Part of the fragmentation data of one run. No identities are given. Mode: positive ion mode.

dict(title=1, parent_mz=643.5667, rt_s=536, mzs=np.array([267.269, 268.273, 341.305, 342.308, 606.623, 607.565, 608.566, 609.605, 609.631, 609.974, 610.017, 610.184, 610.375, 610.561, 626.578]), intensities=np.array([4, 4, 43, 43, 6, 19, 100, 9, 4, 7, 4, 12, 12, 9, 6]))

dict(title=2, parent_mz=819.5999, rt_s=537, mzs=np.array([116.969, 184.074, 185.076, 195.037, 634.579, 640.625, 761.588, 802.674, 819.589]), intensities=np.array([4, 43, 10, 100, 7, 4, 7, 4, 8]))

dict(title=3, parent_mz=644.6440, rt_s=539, mzs=np.array([341.306, 342.310, 343.313, 607.567, 608.570, 609.571, 627.583]), intensities=np.array([8, 16, 11, 5, 6, 100, 4]))

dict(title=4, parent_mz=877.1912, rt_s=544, mzs=np.array([86.100, 125.001, 184.073, 185.078, 186.080, 504.345, 590.455, 608.464, 676.632, 689.643, 690.649, 691.650, 692.662, 697.614, 698.621, 712.640, 821.593, 822.607, 835.622, 842.734, 858.696, 859.689, 860.676, 872.703, 873.706, 877.196]), intensities=np.array([3, 4, 82, 23, 20, 4, 3, 12, 3, 9, 9, 18, 8, 4, 5, 8, 5, 6, 4, 4, 45, 38, 3, 100, 47, 32]))

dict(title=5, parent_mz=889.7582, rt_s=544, mzs=np.array([184.074, 339.289, 340.295, 341.297, 426.404, 427.406, 571.471, 572.476, 573.486, 574.492, 575.512, 576.502, 590.485, 592.504, 598.491, 599.506, 600.507, 601.513, 602.522, 690.648, 691.651, 692.652, 704.663, 710.672, 831.693, 836.715, 854.730, 872.715, 884.696, 884.729, 889.757]), intensities=np.array([4, 4, 5, 3, 5, 4, 4, 8, 5, 13, 4, 5, 4, 4, 6, 5, 10, 4, 9, 9, 6, 14, 33, 5, 6, 4, 96, 22, 4, 3, 100]))

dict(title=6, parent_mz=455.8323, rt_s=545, mzs=np.array([163.015, 321.210, 339.221, 407.321, 455.831]), intensities=np.array([5, 100, 9, 19, 28]))

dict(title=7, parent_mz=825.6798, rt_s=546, mzs=np.array([184.074, 252.271, 264.267, 265.270, 438.301, 491.380, 523.406, 524.410, 525.406, 526.414, 571.476, 600.506, 605.553, 606.532, 606.562, 627.598, 628.611, 644.634, 645.586, 645.635, 663.620, 663.664, 684.602, 760.583, 760.647, 761.580, 766.619, 790.659, 807.621, 807.666, 807.683, 808.638, 808.676, 813.671, 823.056, 825.685]), intensities=np.array([19, 1, 3, 2, 1, 1, 3, 9, 4, 4, 1, 1, 2, 1, 5, 4, 5, 2, 1, 10, 1, 1, 3, 20, 2, 19, 1, 6, 5, 7, 4, 3, 5, 1, 2, 100]))

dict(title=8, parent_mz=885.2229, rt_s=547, mzs=np.array([184.073, 185.077, 504.345, 711.627, 712.626, 713.628, 835.617, 836.621, 837.621, 838.630, 866.739, 872.704, 873.712, 874.714, 875.717]), intensities=np.array([51, 5, 4, 6, 8, 7, 6, 15, 12, 3, 6, 47, 100, 91, 30]))

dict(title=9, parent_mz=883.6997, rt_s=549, mzs=np.array([184.074, 711.625, 835.618, 872.709, 873.710, 883.701]), intensities=np.array([12, 8, 13, 100, 7, 14]))

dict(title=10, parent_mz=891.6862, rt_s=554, mzs=np.array([504.345, 573.488, 574.490, 575.502, 576.505, 590.454, 599.502, 600.506, 601.517, 602.520, 689.644, 707.503, 838.730, 856.745, 872.706, 874.755, 891.684]), intensities=np.array([8, 11, 22, 9, 20, 8, 4, 9, 10, 28, 4, 4, 4, 78, 5, 12, 100]))

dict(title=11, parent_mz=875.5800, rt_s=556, mzs=np.array([184.075, 185.078, 186.079, 689.641, 690.649, 872.912]), intensities=np.array([100, 40, 26, 11, 84, 10]))

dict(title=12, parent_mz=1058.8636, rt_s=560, mzs=np.array([264.267, 353.033, 574.555, 592.566, 662.615, 872.700, 894.696, 1040.845, 1041.670, 1041.872, 1058.848]), intensities=np.array([4, 4, 14, 14, 3, 6, 7, 91, 15, 4, 100]))

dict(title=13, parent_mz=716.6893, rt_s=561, mzs=np.array([59.062, 293.293, 339.292, 378.271, 378.279, 462.296, 575.499, 575.542, 601.519, 627.516, 669.343, 714.293, 716.693]), intensities=np.array([47, 2, 15, 2, 4, 1, 11, 5, 13, 2, 2, 2, 100]))

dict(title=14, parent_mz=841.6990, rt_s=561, mzs=np.array([184.073, 207.992, 264.265, 265.267, 339.283, 423.386, 524.465, 549.483, 550.491, 551.501, 552.509, 568.503, 578.530, 600.488, 656.567, 658.589, 661.669, 687.609, 687.640, 689.650, 781.472, 781.643, 782.567, 783.571, 788.599, 788.634, 806.661, 806.731, 809.651, 810.605, 811.620, 823.716, 824.628, 824.670, 824.738, 835.617]), intensities=np.array([100, 3, 4, 4, 4, 4, 6, 26, 57, 25, 47, 5, 5, 3, 6, 3, 12, 3, 9, 3, 4, 3, 6, 3, 3, 8, 5, 18, 6, 16, 6, 27, 4, 3, 22, 6]))

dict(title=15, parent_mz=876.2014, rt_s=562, mzs=np.array([124.999, 184.073, 185.077, 186.078, 689.645, 690.646, 691.649, 872.700, 872.909, 873.714, 876.213]), intensities=np.array([4, 100, 36, 22, 7, 63, 19, 9, 3, 8, 4]))

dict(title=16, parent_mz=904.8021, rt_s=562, mzs=np.array([184.073, 575.503, 577.519, 587.499, 589.517, 601.518, 603.534, 605.478, 607.493, 613.516, 615.538, 631.492, 719.684, 845.684, 846.689, 851.738, 869.756, 887.754]), intensities=np.array([8, 15, 3, 35, 13, 15, 12, 7, 4, 9, 4, 8, 3, 4, 93, 5, 100, 6]))

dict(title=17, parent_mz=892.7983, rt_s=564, mzs=np.array([313.275, 339.290, 573.487, 575.503, 577.519, 578.526, 579.524, 593.508, 601.518, 603.534, 605.542, 619.528, 833.602, 839.747, 857.759, 875.768, 892.790]), intensities=np.array([3, 4, 3, 100, 52, 3, 3, 11, 63, 47, 3, 13, 5, 6, 92, 30, 76]))

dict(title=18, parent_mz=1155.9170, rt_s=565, mzs=np.array([352.285, 603.529, 689.642, 1138.895, 1155.924]), intensities=np.array([25, 4, 100, 63, 29]))

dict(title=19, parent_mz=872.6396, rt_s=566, mzs=np.array([86.098, 125.001, 184.074, 184.851, 184.964, 185.070, 185.170, 504.345, 608.466, 687.626, 689.644, 869.912]), intensities=np.array([3, 8, 100, 4, 6, 4, 4, 3, 10, 7, 3, 32]))

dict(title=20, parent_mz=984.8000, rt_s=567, mzs=np.array([239.237, 265.256, 285.244, 311.256, 313.274, 373.267, 391.282, 399.273, 401.286, 409.295, 427.303, 429.323, 523.472, 541.481, 549.492, 551.505, 566.551, 577.504, 584.561, 601.517, 603.534, 703.645, 710.592, 711.593, 739.572, 789.627, 790.628, 924.660, 926.752, 949.805, 966.865, 967.825, 967.849, 984.807]), intensities=np.array([1, 1, 6, 2, 10, 1, 2, 1, 1, 2, 3, 1, 11, 2, 4, 3, 1, 1, 1, 1, 1, 1, 1, 3, 1, 1, 3, 1, 1, 1, 1, 1, 1, 100]))

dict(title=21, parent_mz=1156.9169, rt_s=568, mzs=np.array([352.284, 353.288, 604.531, 606.555, 689.639, 690.646, 872.707, 1139.898]), intensities=np.array([24, 13, 4, 4, 46, 100, 4, 99]))

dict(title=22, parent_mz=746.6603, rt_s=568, mzs=np.array([184.073, 269.224, 287.238, 361.275, 425.401, 552.612, 605.549, 631.567, 711.623, 729.641]), intensities=np.array([52, 5, 8, 6, 46, 6, 100, 5, 6, 14]))

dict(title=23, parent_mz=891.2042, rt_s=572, mzs=np.array([184.073, 279.234, 575.499, 576.515, 577.518, 578.520, 579.525, 589.493, 591.496, 592.503, 593.511, 594.516, 595.464, 603.532, 604.543, 617.513, 618.517, 619.530, 620.530, 689.640, 711.627, 725.641, 835.624, 836.620, 849.627, 850.643, 872.708, 873.721, 874.725, 874.762, 886.723, 887.727, 891.204]), intensities=np.array([20, 3, 51, 4, 38, 6, 4, 4, 100, 14, 20, 5, 3, 27, 4, 73, 11, 28, 4, 4, 4, 3, 7, 4, 7, 4, 33, 54, 3, 4, 60, 32, 16]))

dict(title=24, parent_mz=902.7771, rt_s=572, mzs=np.array([184.073, 589.504, 589.529, 601.518, 603.499, 605.519, 615.494, 617.513, 717.672, 844.674, 885.760, 894.697, 895.689]), intensities=np.array([12, 5, 6, 10, 24, 12, 6, 10, 28, 100, 13, 6, 4]))

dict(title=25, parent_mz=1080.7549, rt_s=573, mzs=np.array([184.074, 627.585, 886.725, 1045.881, 1063.891, 1080.755]), intensities=np.array([6, 4, 100, 88, 47, 34]))

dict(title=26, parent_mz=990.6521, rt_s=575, mzs=np.array([116.972, 195.035, 196.040, 282.280, 510.495, 639.487, 725.621, 725.647, 795.631, 796.587, 796.620, 796.651, 823.513, 849.636, 849.652, 866.644, 872.708, 873.701, 894.687, 895.673, 895.696, 896.713, 908.709, 909.518, 920.712, 921.744, 921.781, 927.561, 930.680, 955.583, 955.772, 972.809, 973.652]), intensities=np.array([4, 99, 18, 4, 7, 4, 6, 5, 3, 8, 15, 45, 5, 18, 3, 12, 7, 9, 12, 3, 18, 5, 100, 17, 5, 54, 18, 13, 4, 7, 16, 14, 7]))

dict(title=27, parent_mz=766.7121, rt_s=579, mzs=np.array([264.243, 339.291, 425.402, 464.383, 465.393, 466.396, 467.404, 468.413, 469.418, 491.409, 492.412, 493.418, 494.431, 495.432, 519.438, 520.446, 521.448, 522.458, 523.462, 547.472, 548.481, 549.480, 550.490, 551.493, 575.503, 576.504, 577.509, 578.522, 579.528, 604.538, 605.541, 689.651, 749.652]), intensities=np.array([3, 3, 3, 3, 10, 25, 44, 56, 45, 20, 69, 78, 22, 20, 5, 18, 23, 6, 8, 4, 13, 20, 10, 17, 12, 63, 100, 6, 13, 6, 16, 4, 6]))

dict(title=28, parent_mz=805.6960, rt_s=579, mzs=np.array([59.063, 577.518, 578.522, 604.532, 690.648, 745.592, 805.700]), intensities=np.array([11, 2, 3, 2, 40, 2, 100]))

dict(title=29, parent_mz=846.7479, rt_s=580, mzs=np.array([100.113, 184.074, 185.077, 661.615, 788.620, 811.685, 829.694, 843.968]), intensities=np.array([5, 55, 5, 100, 8, 5, 4, 5]))

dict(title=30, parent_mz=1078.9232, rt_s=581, mzs=np.array([59.063, 264.269, 282.281, 392.388, 394.404, 420.421, 427.311, 558.560, 576.570, 587.537, 589.553, 594.577, 612.608, 630.616, 634.597, 810.653, 873.707, 884.690, 884.731, 1002.866, 1020.884, 1060.897, 1078.920]), intensities=np.array([1, 3, 1, 3, 7, 1, 1, 1, 4, 3, 1, 1, 2, 1, 1, 1, 1, 1, 1, 17, 3, 13, 100]))

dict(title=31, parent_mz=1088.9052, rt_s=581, mzs=np.array([622.612, 626.584, 628.601, 640.621, 644.601, 646.610, 894.692, 1053.885, 1070.893, 1071.890, 1088.896]), intensities=np.array([6, 5, 5, 16, 4, 4, 13, 12, 70, 7, 100]))

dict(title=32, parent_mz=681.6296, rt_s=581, mzs=np.array([313.271, 341.302, 395.354, 396.367, 397.375, 496.275, 552.346, 608.386, 663.624, 664.445, 664.634, 681.637]), intensities=np.array([3, 3, 21, 4, 5, 12, 18, 7, 100, 49, 8, 8]))

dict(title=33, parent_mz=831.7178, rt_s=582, mzs=np.array([59.063, 184.074, 339.291, 340.290, 394.404, 395.407, 491.408, 493.419, 517.433, 519.435, 531.404, 532.408, 533.439, 545.459, 547.472, 573.483, 575.505, 578.520, 601.517, 603.532, 604.534, 650.647, 651.650, 669.653, 689.647, 690.643, 716.660, 813.666, 814.665, 829.072, 831.712]), intensities=np.array([16, 3, 1, 1, 1, 2, 1, 1, 1, 1, 1, 1, 1, 1, 1, 1, 1, 1, 1, 2, 4, 1, 1, 1, 1, 16, 1, 1, 3, 1, 100]))

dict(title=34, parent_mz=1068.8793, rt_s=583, mzs=np.array([184.072, 195.036, 872.716, 873.708, 874.716, 1033.876, 1050.901, 1051.890, 1068.876]), intensities=np.array([2, 1, 1, 7, 33, 22, 10, 10, 100]))

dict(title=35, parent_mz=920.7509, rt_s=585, mzs=np.array([467.370, 491.374, 575.503, 601.519, 603.535, 605.549, 619.528, 620.533, 621.538, 764.637, 775.669, 885.789, 903.797]), intensities=np.array([3, 4, 11, 25, 100, 20, 4, 4, 8, 3, 5, 40, 11]))

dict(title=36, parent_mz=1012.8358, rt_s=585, mzs=np.array([239.239, 264.270, 265.254, 285.247, 311.261, 313.274, 339.290, 341.303, 373.272, 401.289, 409.294, 427.304, 429.326, 549.489, 549.552, 551.505, 576.569, 577.520, 594.579, 612.589, 640.635, 703.560, 710.599, 711.594, 738.615, 739.625, 767.659, 818.650, 832.810, 850.820, 977.781, 977.819, 994.866, 995.637, 995.859, 1012.837]), intensities=np.array([1, 1, 2, 1, 2, 15, 2, 1, 1, 1, 2, 4, 2, 5, 1, 14, 1, 4, 1, 2, 2, 1, 4, 9, 3, 11, 1, 2, 1, 2, 1, 1, 1, 1, 8, 100]))

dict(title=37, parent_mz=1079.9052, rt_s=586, mzs=np.array([253.092, 254.096, 262.250, 264.270, 394.404, 395.408, 427.305, 600.567, 602.574, 613.614, 617.605, 618.580, 618.610, 626.590, 628.585, 637.611, 644.601, 646.598, 652.618, 653.627, 780.633, 782.638, 806.649, 808.672, 882.827, 885.702, 885.766, 886.727, 1003.872, 1044.879, 1054.902, 1061.910, 1062.886, 1072.908, 1076.454, 1079.903]), intensities=np.array([5, 2, 1, 3, 3, 2, 1, 5, 1, 1, 2, 3, 1, 3, 1, 1, 4, 1, 1, 3, 21, 1, 18, 6, 5, 3, 2, 1, 2, 31, 6, 16, 29, 2, 2, 100]))

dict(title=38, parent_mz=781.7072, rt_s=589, mzs=np.array([59.063, 223.043, 262.248, 390.301, 391.325, 392.282, 393.300, 467.411, 467.422, 482.410, 484.438, 493.425, 495.440, 507.420, 508.444, 521.452, 523.465, 536.469, 549.482, 552.500, 577.516, 578.498, 578.528, 579.514, 579.531, 580.523, 598.542, 601.569, 603.568, 603.603, 619.598, 640.556, 640.583, 746.615, 746.642, 781.696]), intensities=np.array([10, 2, 2, 2, 1, 1, 1, 3, 1, 4, 1, 8, 8, 3, 2, 10, 2, 2, 10, 1, 4, 1, 2, 1, 1, 4, 1, 2, 1, 1, 2, 1, 1, 2, 5, 100]))

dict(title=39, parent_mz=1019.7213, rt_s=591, mzs=np.array([116.968, 195.036, 1019.721]), intensities=np.array([5, 100, 73]))

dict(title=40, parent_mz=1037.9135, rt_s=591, mzs=np.array([264.267, 558.565, 576.569, 593.611, 604.595, 610.611, 611.616, 619.612, 637.634, 738.620, 764.638, 766.653, 792.666, 843.669, 843.725, 1019.887, 1020.669, 1020.880, 1037.909]), intensities=np.array([6, 5, 12, 4, 3, 5, 8, 3, 8, 100, 4, 18, 3, 7, 3, 21, 8, 42, 55]))

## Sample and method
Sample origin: Mus musculus
Sample: genotype: db/+ heterozygote; method: QTOF positive mode; treatment: high-fat diet (54% kcal lard); material: sciatic nerve; strain: BKS (C57BLKS/J); time: 36 weeks of age
Project: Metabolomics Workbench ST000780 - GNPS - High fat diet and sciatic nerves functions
